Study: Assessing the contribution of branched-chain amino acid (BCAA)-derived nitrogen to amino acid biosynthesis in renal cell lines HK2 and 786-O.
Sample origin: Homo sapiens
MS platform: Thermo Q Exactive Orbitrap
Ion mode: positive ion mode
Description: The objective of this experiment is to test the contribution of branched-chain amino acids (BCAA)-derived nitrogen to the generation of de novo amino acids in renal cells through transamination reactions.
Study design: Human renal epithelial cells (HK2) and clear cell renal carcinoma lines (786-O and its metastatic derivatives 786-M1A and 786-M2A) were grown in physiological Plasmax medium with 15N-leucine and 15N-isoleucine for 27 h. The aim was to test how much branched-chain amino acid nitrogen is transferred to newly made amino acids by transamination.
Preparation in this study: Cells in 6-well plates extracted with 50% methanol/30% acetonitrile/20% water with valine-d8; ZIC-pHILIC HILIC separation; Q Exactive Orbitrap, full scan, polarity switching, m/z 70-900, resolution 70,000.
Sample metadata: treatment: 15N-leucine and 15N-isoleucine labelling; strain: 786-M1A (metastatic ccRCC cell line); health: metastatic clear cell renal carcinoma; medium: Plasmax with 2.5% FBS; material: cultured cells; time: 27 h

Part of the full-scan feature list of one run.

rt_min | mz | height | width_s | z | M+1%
1.75 | 296.169 | 5.9e5 | 5 | - | -
1.75 | 229.154 | 5.4e5 | 5 | - | -
1.75 | 275.109 | 5.1e5 | 5 | - | -
1.75 | 231.083 | 5.1e5 | 5 | - | -
1.75 | 261.130 | 4.7e5 | 5 | - | -
1.75 | 116.052 | 4.7e5 | 5 | - | -
1.75 | 172.096 | 3.9e5 | 14 | - | -
1.75 | 330.211 | 3.9e5 | 6 | - | -
1.75 | 144.065 | 3.2e5 | 5 | - | -
1.75 | 247.166 | 3.1e5 | 6 | - | -
1.75 | 319.135 | 3.0e5 | 6 | - | -
1.75 | 228.122 | 3.0e5 | 5 | - | -
1.75 | 196.096 | 3.0e5 | 10 | - | -
1.75 | 177.111 | 2.9e5 | 8 | - | -
1.75 | 174.112 | 2.9e5 | 14 | - | -
1.75 | 286.185 | 2.7e5 | 8 | - | -
1.75 | 399.343 | 2.6e5 | 30 | - | -
1.75 | 240.107 | 2.6e5 | 6 | - | -
1.75 | 248.104 | 2.2e5 | 8 | - | -
1.75 | 260.185 | 2.1e5 | 5 | - | -
1.75 | 89.059 | 2.0e5 | 28 | - | -
1.75 | 298.185 | 1.5e5 | 8 | - | -
1.75 | 254.157 | 1.4e5 | 28 | - | -
1.75 | 458.222 | 1.4e5 | 15 | - | -
1.77 | 205.063 | 1.1e6 | 6 | - | -
1.77 | 167.086 | 7.9e5 | 6 | - | -
1.77 | 229.060 | 5.1e5 | 6 | - | -
1.77 | 130.086 | 4.0e5 | 79 | - | -
1.77 | 267.143 | 4.0e5 | 17 | - | -
1.77 | 122.090 | 2.6e5 | 5 | - | -
1.77 | 176.037 | 2.4e5 | 8 | - | -
1.77 | 257.098 | 2.4e5 | 9 | - | -
1.77 | 269.052 | 2.2e5 | 6 | - | -
1.77 | 156.101 | 2.2e5 | 8 | - | -
1.77 | 215.138 | 2.2e5 | 8 | - | -
1.77 | 226.106 | 1.5e5 | 14 | - | -
1.80 | 158.081 | 3.1e5 | 11 | - | -
1.80 | 225.133 | 2.9e5 | 8 | - | -
1.80 | 355.062 | 2.8e5 | 10 | - | -
1.80 | 367.334 | 2.8e5 | 22 | - | -
1.80 | 125.107 | 2.3e5 | 28 | - | -
1.80 | 142.086 | 2.3e5 | 10 | - | -
1.80 | 244.117 | 2.2e5 | 18 | - | -
1.80 | 88.112 | 2.0e5 | 45 | - | -
1.80 | 234.133 | 2.0e5 | 154 | - | -
1.80 | 154.086 | 1.7e5 | 5 | - | -
1.80 | 147.080 | 1.4e5 | 14 | - | -
1.82 | 86.060 | 7.8e5 | 24 | - | -
1.82 | 146.026 | 6.7e5 | 8 | - | -
1.82 | 194.117 | 6.2e5 | 18 | - | -
1.82 | 258.073 | 4.6e5 | 8 | - | -
1.82 | 435.213 | 4.0e5 | 23 | 1 | 29
1.82 | 312.181 | 3.8e5 | 32 | - | -
1.82 | 180.044 | 3.8e5 | 23 | - | -
1.82 | 271.073 | 3.4e5 | 8 | - | -
1.82 | 461.208 | 2.1e5 | 5 | - | -
1.82 | 443.321 | 1.7e5 | 13 | - | -
1.82 | 325.121 | 1.2e5 | 14 | - | -
1.82 | 223.063 | 1.2e5 | 10 | - | -
1.82 | 175.096 | 1.1e5 | 8 | - | -
1.84 | 97.991 | 5.5e5 | 23 | - | -
1.84 | 453.186 | 5.4e5 | 8 | - | -
1.84 | 184.096 | 5.3e5 | 9 | - | -
1.84 | 244.153 | 4.9e5 | 10 | - | -
1.84 | 275.102 | 3.2e5 | 20 | - | -
1.84 | 305.123 | 3.2e5 | 8 | - | -
1.84 | 212.105 | 3.2e5 | 17 | - | -
1.84 | 125.071 | 3.1e5 | 19 | - | -
1.84 | 212.103 | 2.3e5 | 18 | - | -
1.84 | 90.091 | 2.1e5 | 34 | - | -
1.84 | 152.128 | 1.8e5 | 38 | - | -
1.84 | 145.097 | 1.5e5 | 18 | - | -
1.84 | 365.319 | 1.5e5 | 19 | - | -
1.84 | 112.112 | 1.2e5 | 15 | - | -
1.84 | 151.111 | 1.2e5 | 25 | - | -
1.84 | 212.010 | 9.0e4 | 12 | - | -
1.86 | 193.094 | 4.8e5 | 14 | - | -
1.86 | 196.063 | 4.7e5 | 8 | - | -
1.86 | 324.090 | 4.3e5 | 9 | - | -
1.86 | 221.115 | 2.8e5 | 8 | - | -
1.86 | 123.040 | 2.5e5 | 21 | - | -
1.86 | 213.093 | 2.3e5 | 17 | - | -
1.86 | 128.070 | 2.3e5 | 19 | - | -
1.86 | 106.086 | 2.1e5 | 16 | - | -
1.86 | 386.376 | 2.0e5 | 14 | - | -
1.86 | 139.050 | 1.9e5 | 12 | - | -
1.86 | 275.135 | 1.9e5 | 33 | - | -
1.86 | 232.040 | 1.9e5 | 21 | - | -
1.86 | 274.164 | 1.6e5 | 9 | - | -
1.86 | 90.055 | 1.5e5 | 6 | - | -
1.86 | 122.081 | 1.4e5 | 20 | - | -
1.86 | 102.074 | 1.4e5 | 10 | - | -
1.86 | 159.065 | 1.3e5 | 23 | - | -
1.86 | 215.125 | 1.2e5 | 27 | - | -
1.86 | 346.072 | 1.1e5 | 5 | - | -
1.86 | 191.127 | 1.0e5 | 25 | - | -
1.86 | 111.044 | 1.0e5 | 23 | - | -
1.88 | 245.094 | 3.7e5 | 9 | - | -
1.88 | 129.138 | 2.7e5 | 19 | - | -
1.88 | 345.086 | 2.3e5 | 9 | - | -
1.88 | 146.081 | 1.7e5 | 19 | - | -
1.88 | 198.087 | 1.5e5 | 7 | - | -
1.88 | 252.047 | 1.3e5 | 18 | - | -
1.88 | 203.222 | 1.2e5 | 14 | - | -
1.88 | 223.096 | 1.2e5 | 47 | - | -
1.88 | 209.068 | 9.2e4 | 10 | - | -
1.88 | 209.095 | 8.9e4 | 9 | - | -
1.88 | 432.067 | 8.6e4 | 10 | - | -
1.90 | 157.169 | 8.3e5 | 32 | - | -
1.90 | 315.157 | 2.8e5 | 17 | - | -
1.90 | 309.202 | 2.2e5 | 15 | - | -
1.90 | 202.921 | 2.2e5 | 30 | - | -
1.90 | 108.080 | 2.2e5 | 25 | - | -
1.90 | 182.102 | 2.1e5 | 8 | - | -
1.90 | 165.075 | 1.9e5 | 10 | - | -
1.90 | 237.910 | 1.3e5 | 9 | - | -
1.90 | 306.253 | 1.3e5 | 46 | - | -
1.90 | 182.023 | 1.2e5 | 8 | - | -
1.90 | 155.129 | 1.2e5 | 17 | - | -
1.90 | 172.109 | 1.0e5 | 10 | - | -
1.92 | 135.101 | 7.9e5 | 283 | - | -
1.92 | 164.066 | 2.5e5 | 21 | - | -
1.92 | 187.057 | 2.2e5 | 10 | - | -
1.92 | 276.179 | 1.9e5 | 14 | - | -
1.92 | 268.892 | 1.7e5 | 15 | - | -
1.92 | 237.169 | 1.2e5 | 67 | - | -
1.92 | 191.048 | 1.2e5 | 13 | - | -
1.92 | 162.075 | 8.2e4 | 23 | - | -
1.92 | 234.064 | 8.0e4 | 10 | - | -
1.95 | 445.163 | 2.4e5 | 21 | - | -
1.95 | 251.053 | 1.3e5 | 17 | - | -
1.95 | 308.885 | 1.1e5 | 13 | - | -
1.95 | 156.080 | 9.0e4 | 12 | - | -
1.95 | 322.153 | 8.5e4 | 19 | - | -
1.97 | 429.237 | 1.9e5 | 26 | - | -
1.97 | 139.050 | 1.5e5 | 21 | - | -
1.97 | 186.131 | 9.7e4 | 19 | - | -
1.97 | 462.145 | 9.6e4 | 46 | - | -
1.97 | 322.270 | 9.0e4 | 24 | - | -
1.99 | 253.154 | 7.0e5 | 45 | - | -
1.99 | 346.030 | 2.5e5 | 64 | - | -
1.99 | 158.173 | 9.2e4 | 27 | - | -
1.99 | 95.060 | 8.5e4 | 47 | - | -
1.99 | 202.086 | 8.5e4 | 12 | - | -
1.99 | 171.137 | 8.3e4 | 14 | - | -
2.01 | 219.112 | 2.0e5 | 26 | - | -
2.01 | 236.138 | 1.0e5 | 13 | - | -
2.01 | 232.111 | 9.6e4 | 17 | - | -
2.01 | 286.273 | 9.2e4 | 18 | - | -
2.01 | 114.127 | 9.1e4 | 33 | - | -
2.01 | 340.881 | 8.3e4 | 9 | - | -
2.03 | 185.128 | 7.4e5 | 36 | - | -
2.03 | 151.096 | 7.1e5 | 58 | - | -
2.03 | 282.278 | 4.1e5 | 31 | - | -
2.03 | 273.090 | 2.8e5 | 19 | - | -
2.03 | 115.094 | 2.7e5 | 69 | - | -
2.03 | 168.122 | 2.5e5 | 31 | - | -
2.03 | 110.060 | 1.8e5 | 42 | - | -
2.03 | 209.153 | 8.8e4 | 30 | - | -
2.03 | 480.343 | 8.0e4 | 11 | - | -
2.05 | 298.273 | 3.6e5 | 36 | 1 | 25
2.05 | 101.107 | 1.9e5 | 34 | - | -
2.05 | 280.262 | 1.1e5 | 15 | - | -
2.05 | 215.163 | 1.0e5 | 56 | - | -
2.05 | 247.226 | 9.3e4 | 35 | - | -
2.05 | 139.075 | 8.2e4 | 9 | - | -
2.07 | 185.088 | 9.3e4 | 16 | - | -
2.07 | 294.154 | 9.2e4 | 13 | - | -
2.07 | 155.070 | 8.1e4 | 20 | - | -
2.09 | 152.106 | 1.1e5 | 25 | - | -
2.09 | 518.316 | 1.0e5 | 9 | - | -
2.09 | 187.100 | 8.5e4 | 11 | - | -
2.09 | 185.105 | 8.3e4 | 11 | - | -
2.09 | 137.009 | 8.3e4 | 10 | - | -
2.09 | 283.281 | 8.1e4 | 9 | - | -
2.11 | 269.052 | 1.5e5 | 20 | - | -
2.11 | 335.024 | 1.1e5 | 19 | - | -
2.11 | 372.185 | 1.0e5 | 6 | - | -
2.11 | 301.204 | 1.0e5 | 13 | - | -
2.11 | 122.090 | 9.9e4 | 18 | - | -
2.11 | 125.096 | 9.6e4 | 16 | - | -
2.14 | 176.037 | 9.3e4 | 13 | - | -
2.14 | 564.357 | 8.9e4 | 10 | - | -
2.16 | 231.017 | 1.9e5 | 14 | - | -
2.16 | 208.133 | 1.9e5 | 35 | - | -
2.16 | 299.092 | 1.7e5 | 14 | - | -
2.16 | 342.372 | 1.1e5 | 16 | - | -
2.18 | 298.096 | 5.6e5 | 11 | - | -
2.18 | 181.107 | 1.3e5 | 10 | - | -
2.18 | 202.179 | 9.3e4 | 9 | - | -
2.18 | 253.053 | 8.6e4 | 11 | - | -
2.20 | 167.092 | 1.5e5 | 15 | - | -
2.20 | 124.058 | 8.1e4 | 18 | - | -
2.24 | 274.909 | 2.3e5 | 43 | - | -
2.24 | 212.086 | 1.0e5 | 8 | - | -
2.28 | 98.984 | 5.4e5 | 11 | - | -
2.28 | 219.141 | 2.6e5 | 20 | - | -
2.28 | 144.927 | 1.2e5 | 41 | - | -
2.28 | 104.107 | 1.0e5 | 21 | - | -
2.30 | 316.187 | 8.8e4 | 35 | - | -
2.32 | 168.945 | 2.2e5 | 44 | - | -
2.32 | 318.899 | 1.0e5 | 38 | - | -
2.34 | 234.917 | 3.6e5 | 47 | - | -
2.34 | 340.881 | 8.7e4 | 19 | - | -
2.41 | 98.984 | 6.2e5 | 18 | - | -
2.41 | 227.102 | 1.2e5 | 40 | - | -
2.43 | 277.198 | 1.1e5 | 39 | - | -
2.45 | 310.234 | 3.0e5 | 36 | - | -
2.45 | 364.341 | 1.5e5 | 46 | - | -
2.49 | 198.185 | 2.2e5 | 25 | - | -
2.49 | 336.309 | 1.5e5 | 87 | - | -
2.49 | 272.257 | 1.4e5 | 39 | - | -
2.49 | 254.172 | 8.7e4 | 33 | - | -
2.51 | 512.414 | 1.7e5 | 47 | - | -
2.51 | 178.069 | 1.4e5 | 13 | - | -
2.51 | 139.086 | 1.1e5 | 34 | - | -
2.51 | 333.188 | 8.6e4 | 34 | - | -
2.53 | 335.156 | 2.4e5 | 64 | - | -
2.53 | 159.047 | 1.0e5 | 8 | - | -
2.56 | 496.419 | 1.6e5 | 146 | - | -
2.56 | 244.190 | 1.4e5 | 11 | - | -
2.56 | 526.291 | 1.1e5 | 9 | - | -
2.56 | 483.407 | 9.3e4 | 29 | - | -
2.56 | 117.102 | 8.7e4 | 13 | - | -
2.56 | 395.355 | 8.7e4 | 28 | - | -
2.56 | 200.200 | 8.7e4 | 30 | - | -
2.56 | 425.364 | 8.0e4 | 24 | - | -
2.58 | 313.175 | 3.6e5 | 33 | - | -
2.58 | 354.284 | 3.3e5 | 41 | - | -
2.58 | 262.143 | 3.0e5 | 9 | - | -
2.58 | 151.032 | 2.6e5 | 10 | - | -
2.58 | 260.221 | 1.6e5 | 40 | - | -
2.58 | 251.174 | 1.5e5 | 44 | - | -
2.58 | 338.265 | 1.2e5 | 25 | - | -
2.60 | 343.294 | 8.1e5 | 6 | - | -
2.60 | 134.081 | 5.0e5 | 6 | - | -
2.60 | 496.338 | 4.6e5 | 6 | - | -
2.60 | 267.144 | 4.6e5 | 6 | - | -
2.60 | 302.304 | 4.0e5 | 8 | - | -
2.60 | 166.097 | 3.8e5 | 22 | - | -
2.60 | 240.170 | 3.1e5 | 11 | - | -
2.60 | 522.354 | 2.2e5 | 5 | - | -
2.60 | 193.133 | 2.1e5 | 23 | - | -
2.60 | 155.117 | 2.0e5 | 14 | - | -
2.60 | 446.258 | 1.9e5 | 7 | - | -
2.60 | 502.291 | 1.9e5 | 9 | 1 | 34
2.60 | 416.336 | 1.8e5 | 6 | - | -
2.60 | 270.180 | 1.7e5 | 14 | - | -
2.60 | 480.307 | 1.6e5 | 6 | - | -
2.60 | 388.226 | 1.6e5 | 30 | - | -
2.60 | 466.327 | 1.5e5 | 8 | - | -
2.60 | 540.445 | 1.2e5 | 58 | - | -
2.60 | 212.164 | 1.2e5 | 9 | - | -
2.60 | 231.123 | 1.2e5 | 5 | - | -
2.60 | 383.216 | 1.1e5 | 42 | - | -
2.60 | 227.175 | 1.0e5 | 10 | - | -
2.62 | 358.206 | 9.3e5 | 5 | - | -
2.62 | 306.180 | 8.9e5 | 6 | - | -
2.62 | 145.031 | 8.9e5 | 4 | - | -
2.62 | 302.146 | 8.1e5 | 6 | - | -
2.62 | 280.164 | 7.0e5 | 5 | - | -
2.62 | 423.227 | 6.8e5 | 5 | - | -
2.62 | 202.179 | 6.4e5 | 6 | - | -
2.62 | 247.166 | 5.9e5 | 7 | - | -
2.62 | 225.133 | 5.8e5 | 6 | - | -
2.62 | 318.299 | 5.2e5 | 6 | - | -
2.62 | 316.283 | 5.1e5 | 11 | - | -
2.62 | 297.153 | 4.9e5 | 5 | - | -
2.62 | 402.232 | 4.4e5 | 5 | - | -
2.62 | 282.278 | 4.3e5 | 7 | - | -
2.62 | 277.094 | 3.2e5 | 4 | - | -
2.62 | 372.185 | 3.2e5 | 5 | - | -
2.62 | 256.165 | 3.1e5 | 11 | - | -
2.62 | 116.052 | 3.0e5 | 5 | - | -
2.62 | 260.127 | 2.9e5 | 5 | - | -
2.62 | 270.086 | 2.8e5 | 5 | - | -
2.62 | 81.044 | 2.8e5 | 84 | - | -
2.62 | 127.086 | 2.6e5 | 19 | - | -
2.62 | 252.158 | 2.6e5 | 7 | - | -
2.62 | 398.201 | 2.5e5 | 4 | - | -
2.62 | 453.342 | 2.4e5 | 5 | - | -
2.62 | 142.122 | 2.3e5 | 122 | - | -
2.62 | 96.044 | 2.3e5 | 6 | - | -
2.62 | 342.201 | 2.3e5 | 6 | - | -
2.62 | 289.088 | 2.2e5 | 5 | - | -
2.62 | 221.075 | 2.1e5 | 4 | - | -
2.62 | 190.053 | 2.0e5 | 6 | - | -
2.62 | 237.122 | 2.0e5 | 7 | - | -
2.62 | 214.252 | 2.0e5 | 7 | - | -
2.62 | 183.101 | 2.0e5 | 5 | - | -
2.62 | 226.179 | 1.9e5 | 11 | - | -
2.62 | 235.117 | 1.8e5 | 7 | - | -
2.62 | 257.099 | 1.5e5 | 7 | - | -
2.62 | 187.143 | 1.4e5 | 4 | - | -
2.62 | 416.211 | 1.4e5 | 7 | - | -
2.62 | 283.164 | 1.2e5 | 28 | - | -
2.62 | 212.127 | 1.1e5 | 11 | - | -
2.62 | 272.185 | 1.0e5 | 14 | - | -
2.62 | 140.070 | 1.0e5 | 7 | - | -
2.62 | 200.127 | 8.3e4 | 35 | - | -
2.62 | 240.135 | 8.1e4 | 11 | - | -
2.64 | 299.092 | 1.1e6 | 6 | - | -
2.64 | 435.131 | 1.0e6 | 5 | 1 | 21
2.64 | 167.092 | 9.3e5 | 6 | - | -
2.64 | 231.083 | 7.0e5 | 6 | - | -
2.64 | 226.128 | 6.8e5 | 5 | - | -
2.64 | 215.138 | 6.6e5 | 5 | - | -
2.64 | 218.045 | 6.4e5 | 4 | - | -
2.64 | 242.117 | 6.4e5 | 4 | - | -
2.64 | 176.037 | 6.3e5 | 5 | - | -
2.64 | 260.184 | 6.1e5 | 5 | - | -
2.64 | 192.068 | 5.5e5 | 5 | - | -
2.64 | 231.017 | 5.5e5 | 5 | - | -
2.64 | 170.117 | 5.4e5 | 5 | - | -
2.64 | 125.071 | 5.3e5 | 9 | - | -
2.64 | 284.133 | 5.2e5 | 6 | - | -
2.64 | 298.346 | 5.1e5 | 6 | - | -
2.64 | 203.048 | 5.0e5 | 5 | - | -
2.64 | 244.263 | 5.0e5 | 5 | - | -
2.64 | 228.122 | 4.6e5 | 6 | - | -
2.64 | 122.096 | 4.6e5 | 7 | - | -
2.64 | 240.107 | 4.6e5 | 5 | - | -
2.64 | 231.072 | 4.5e5 | 9 | - | -
2.64 | 181.106 | 4.3e5 | 5 | - | -
2.64 | 170.092 | 4.0e5 | 5 | - | -
2.64 | 144.065 | 3.9e5 | 5 | - | -
2.64 | 122.090 | 3.8e5 | 6 | - | -
2.64 | 340.356 | 3.7e5 | 6 | - | -
2.64 | 217.154 | 3.6e5 | 6 | - | -
2.64 | 191.091 | 3.5e5 | 7 | - | -
2.64 | 334.294 | 3.5e5 | 5 | - | -
2.64 | 210.109 | 3.4e5 | 4 | - | -
2.64 | 147.076 | 3.4e5 | 5 | - | -
2.64 | 319.135 | 3.4e5 | 5 | - | -
2.64 | 297.079 | 3.3e5 | 5 | - | -
2.64 | 248.104 | 3.1e5 | 6 | - | -
2.64 | 641.201 | 2.8e5 | 5 | - | -
2.64 | 198.112 | 2.8e5 | 7 | - | -
2.64 | 150.038 | 2.8e5 | 6 | - | -
2.64 | 210.079 | 2.7e5 | 6 | - | -
2.64 | 484.323 | 2.4e5 | 5 | - | -
2.64 | 226.122 | 2.4e5 | 6 | - | -
2.64 | 154.086 | 2.4e5 | 5 | - | -
2.64 | 257.149 | 2.2e5 | 15 | - | -
2.64 | 258.169 | 2.1e5 | 5 | - | -
2.64 | 188.127 | 2.1e5 | 6 | - | -
2.64 | 188.066 | 2.1e5 | 5 | - | -
2.64 | 186.094 | 2.0e5 | 10 | - | -
2.64 | 165.113 | 1.9e5 | 15 | - | -
2.64 | 225.123 | 1.7e5 | 9 | - | -
2.64 | 273.093 | 1.7e5 | 6 | - | -
2.64 | 302.195 | 1.7e5 | 6 | - | -
2.64 | 157.097 | 1.7e5 | 9 | - | -
2.64 | 97.039 | 1.6e5 | 19 | - | -
2.64 | 174.112 | 1.4e5 | 26 | - | -
2.64 | 231.169 | 1.4e5 | 5 | - | -
2.64 | 144.138 | 1.3e5 | 10 | - | -
2.64 | 139.091 | 1.1e5 | 5 | - | -
2.64 | 360.361 | 1.1e5 | 6 | - | -
2.64 | 600.466 | 9.9e4 | 43 | - | -
2.66 | 271.074 | 9.7e5 | 6 | - | -
2.66 | 213.073 | 7.5e5 | 6 | - | -
2.66 | 203.138 | 4.2e5 | 13 | - | -
2.66 | 139.050 | 2.9e5 | 10 | - | -
2.66 | 121.039 | 2.8e5 | 7 | - | -
2.66 | 304.211 | 2.6e5 | 13 | - | -
2.66 | 245.062 | 2.5e5 | 5 | - | -
2.66 | 163.096 | 2.4e5 | 6 | - | -
2.66 | 214.081 | 1.9e5 | 5 | - | -
2.66 | 116.070 | 1.8e5 | 13 | - | -
2.66 | 156.101 | 1.6e5 | 18 | - | -
2.66 | 440.147 | 1.6e5 | 7 | - | -
2.66 | 142.086 | 1.6e5 | 47 | - | -
2.66 | 380.254 | 1.5e5 | 5 | - | -
2.66 | 286.309 | 1.1e5 | 13 | - | -
2.68 | 86.060 | 5.1e5 | 48 | - | -
2.68 | 250.050 | 3.1e5 | 37 | - | -
2.68 | 168.065 | 2.8e5 | 7 | - | -
2.68 | 269.052 | 2.7e5 | 13 | - | -
2.68 | 250.092 | 2.5e5 | 6 | - | -
2.68 | 188.091 | 1.1e5 | 13 | - | -
2.68 | 203.088 | 9.6e4 | 10 | - | -
2.70 | 216.066 | 5.5e5 | 21 | - | -
2.70 | 335.024 | 1.5e5 | 10 | - | -
2.70 | 128.070 | 1.3e5 | 41 | - | -
2.72 | 187.096 | 1.5e5 | 8 | - | -
2.72 | 369.350 | 9.8e4 | 9 | - | -
2.72 | 584.471 | 9.3e4 | 18 | - | -
2.72 | 129.138 | 9.2e4 | 40 | - | -
2.74 | 172.096 | 3.2e5 | 93 | - | -
2.74 | 252.108 | 1.4e5 | 6 | - | -
2.74 | 275.102 | 9.8e4 | 12 | - | -
2.76 | 98.984 | 5.8e5 | 12 | - | -
2.76 | 220.087 | 2.7e5 | 16 | - | -
2.76 | 111.055 | 1.0e5 | 16 | - | -
2.79 | 157.169 | 5.9e5 | 209 | 1 | 13
2.79 | 90.055 | 1.7e5 | 6 | - | -
2.79 | 94.065 | 1.2e5 | 34 | - | -
2.79 | 614.481 | 1.2e5 | 48 | - | -
2.79 | 212.105 | 1.0e5 | 8 | - | -
